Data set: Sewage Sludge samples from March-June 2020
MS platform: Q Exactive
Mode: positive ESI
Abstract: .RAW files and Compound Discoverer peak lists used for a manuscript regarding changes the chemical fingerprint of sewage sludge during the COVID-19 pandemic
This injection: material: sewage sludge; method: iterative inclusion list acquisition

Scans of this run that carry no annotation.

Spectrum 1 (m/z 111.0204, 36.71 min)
69.071 34
78.995 42
79.000 31
87.004 40
88.005 526
97.010 999
106.015 216
111.021 61

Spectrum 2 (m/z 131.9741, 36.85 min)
62.930 501
72.938 53
86.097 550
88.005 468
89.003 255
90.904 758
90.948 45
97.010 999
98.008 438
100.025 123
106.015 244
107.013 103
108.914 129
113.964 52
115.964 203
116.972 63
117.960 85
118.035 71
118.967 55
121.966 588
126.925 107

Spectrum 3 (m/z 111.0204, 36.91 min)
69.071 26
78.995 51
87.005 30
88.005 449
97.010 999
106.015 199
111.021 89

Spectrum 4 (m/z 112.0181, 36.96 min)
70.943 52
79.997 47
88.953 54
89.002 476
97.010 88
98.008 999
106.963 47
107.001 25
107.013 197

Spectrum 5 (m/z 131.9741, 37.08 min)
60.045 30
62.930 437
79.000 48
86.097 345
88.005 599
89.003 318
90.904 201
92.012 48
97.010 999
98.008 602
99.004 68
100.025 377
106.015 135
107.013 108
109.019 36
115.964 170
117.960 91
118.035 280
118.967 31
121.966 510
122.019 190
126.924 63
130.062 33

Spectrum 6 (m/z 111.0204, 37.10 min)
69.071 28
78.995 49
79.000 21
87.004 20
88.005 505
97.010 999
106.015 158
111.021 95

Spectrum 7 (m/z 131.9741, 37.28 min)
62.930 402
68.993 36
69.071 44
79.000 54
86.097 362
88.005 440
89.003 130
90.904 132
97.010 999
98.008 440
100.025 163
106.015 159
107.013 81
115.964 145
117.960 58
118.035 67
121.966 473

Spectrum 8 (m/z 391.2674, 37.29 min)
57.071 174
71.086 135
85.102 23
89.060 66
148.991 20
149.023 999
167.033 93

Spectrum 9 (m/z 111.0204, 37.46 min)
69.071 22
78.995 67
79.000 25
87.004 29
88.005 446
97.010 999
106.015 163
111.021 130

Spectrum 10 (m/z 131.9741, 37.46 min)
62.930 410
86.097 362
88.005 281
89.002 133
90.904 79
92.013 35
97.010 999
98.007 357
100.025 57
103.955 35
106.015 189
107.013 66
115.964 130
118.035 94
121.966 475

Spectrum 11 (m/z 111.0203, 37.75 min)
69.071 85
78.995 55
87.004 23
88.005 499
97.010 999
106.015 181
111.021 92

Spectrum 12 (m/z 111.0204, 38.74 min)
69.071 35
78.995 29
79.000 22
88.005 507
97.010 999
106.015 179
111.021 48

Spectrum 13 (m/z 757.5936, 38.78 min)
92.050 39
100.943 45
158.832 43
297.240 999
297.273 54
380.387 53
479.657 48
483.342 126
510.050 50
681.506 100
712.791 62
713.490 54

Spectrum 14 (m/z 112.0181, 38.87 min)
59.931 23
70.942 46
88.005 32
88.953 54
89.002 466
97.010 59
98.008 999
106.963 43
107.013 176

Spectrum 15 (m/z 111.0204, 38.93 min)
69.071 26
78.995 35
79.000 23
88.005 395
97.010 999
106.015 226
111.021 48

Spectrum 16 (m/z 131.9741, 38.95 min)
62.930 390
84.909 36
86.097 513
88.005 490
89.002 192
90.904 132
97.010 999
98.008 632
100.015 44
100.025 119
106.015 213
107.013 69
108.914 40
115.964 198
116.972 58
117.960 66
118.035 110
121.966 350

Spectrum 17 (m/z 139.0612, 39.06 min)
57.936 239
69.045 476
93.070 25
97.065 22
98.962 25
111.067 85
112.051 26
115.964 200
116.972 999
121.039 23
121.051 35
121.101 21
133.975 27
139.061 568

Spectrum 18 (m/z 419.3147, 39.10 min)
57.071 581
67.975 60
71.086 999
85.102 521
92.011 74
149.023 783
185.871 65

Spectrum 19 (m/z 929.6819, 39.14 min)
92.009 73
92.014 134
135.962 61
145.059 61
469.327 779
469.472 72
483.343 999
681.514 155

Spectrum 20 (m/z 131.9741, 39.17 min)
60.045 58
62.930 419
79.000 72
86.097 542
88.005 547
89.002 240
90.904 164
92.014 46
97.010 999
98.008 456
100.025 181
106.015 195
107.013 118
115.964 145
117.960 59
118.035 94
121.966 450
126.924 51

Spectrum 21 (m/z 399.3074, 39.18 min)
55.982 38
57.071 91
71.086 94
73.904 46
101.059 64
123.862 51
166.131 42
296.294 699
310.285 57
399.308 999

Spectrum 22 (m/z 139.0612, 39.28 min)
57.936 231
69.045 327
98.962 29
111.066 45
115.964 269
116.972 999
121.039 34
121.050 21
133.975 21
139.061 487

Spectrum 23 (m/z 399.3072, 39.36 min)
57.071 50
71.086 20
77.103 21
92.013 25
129.056 20
261.321 23
271.752 23
296.293 235
310.282 26
399.308 999

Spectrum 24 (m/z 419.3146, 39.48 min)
57.071 582
66.901 57
68.067 53
71.086 999
85.102 458
92.012 101
112.960 61
149.023 843
156.037 64
163.175 68
168.810 62
256.291 67

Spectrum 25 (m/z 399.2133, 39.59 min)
57.071 112
61.017 58
71.086 81
95.086 72
101.060 94
296.294 999
310.281 176
399.214 914

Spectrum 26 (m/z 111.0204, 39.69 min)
69.071 68
78.995 43
88.005 434
97.010 999
106.015 186
111.021 64

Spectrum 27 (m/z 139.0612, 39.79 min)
57.936 225
69.045 380
92.013 26
98.962 27
111.067 67
112.050 20
115.964 226
116.972 999
121.040 29
121.051 27
139.061 537

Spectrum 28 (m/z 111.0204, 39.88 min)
69.071 39
78.995 34
88.005 527
97.010 999
106.015 195
111.021 48

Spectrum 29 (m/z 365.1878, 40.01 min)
57.071 78
71.086 68
73.029 47
89.060 105
93.918 55
142.979 59
148.990 54
159.010 54
211.903 54
279.104 108
281.120 195
283.138 91
297.114 143
299.129 346
301.145 613
319.156 999
324.162 167
337.166 189
342.172 172

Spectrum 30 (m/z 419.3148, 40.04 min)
57.071 476
67.086 51
71.086 999
85.102 454
92.014 64
131.083 51
149.023 820
356.409 72
363.418 73
